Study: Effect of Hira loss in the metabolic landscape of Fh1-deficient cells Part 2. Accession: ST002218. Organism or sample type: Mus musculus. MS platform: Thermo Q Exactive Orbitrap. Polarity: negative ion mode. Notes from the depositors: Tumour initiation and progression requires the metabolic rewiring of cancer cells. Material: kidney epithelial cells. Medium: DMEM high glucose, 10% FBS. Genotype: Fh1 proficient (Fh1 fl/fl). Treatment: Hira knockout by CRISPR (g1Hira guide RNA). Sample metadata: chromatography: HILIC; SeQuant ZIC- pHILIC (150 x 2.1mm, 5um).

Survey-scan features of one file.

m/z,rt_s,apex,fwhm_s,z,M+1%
101.061,1244,7.4e6,28,1,6
96.970,1264,9.8e5,10,-,-
101.061,1272,7.4e6,19,1,6
96.970,1272,9.7e5,37,-,-
101.061,1285,7.3e6,8,-,-
101.061,1295,7.7e6,19,-,-
91.022,1306,3.1e6,8,-,-
101.061,1311,8.0e6,34,-,-
128.035,1330,1.1e6,281,-,-
101.061,1342,8.0e6,15,-,-
87.045,1355,1.7e6,324,-,-
101.061,1357,8.2e6,14,-,-
93.035,1357,2.2e6,199,-,-
101.061,1366,8.0e6,14,-,-
171.139,1381,1.9e6,205,-,-
166.054,1384,3.0e6,253,-,-
101.061,1388,8.3e6,17,1,6
166.054,1398,3.1e6,10,-,-
101.061,1408,8.3e6,11,1,6
138.020,1408,1.0e6,250,-,-
166.054,1409,3.2e6,17,-,-
171.139,1421,2.0e6,59,-,-
101.061,1422,8.4e6,13,-,-
166.054,1441,3.4e6,25,-,-
101.061,1445,8.8e6,25,-,-
166.054,1445,3.5e6,6,-,-
93.035,1445,2.4e6,80,-,-
157.123,1457,3.1e6,319,-,-
171.139,1457,1.9e6,10,-,-
166.054,1469,3.6e6,24,-,-
93.035,1469,2.2e6,18,-,-
166.054,1481,3.6e6,9,-,-
171.139,1481,2.0e6,14,-,-
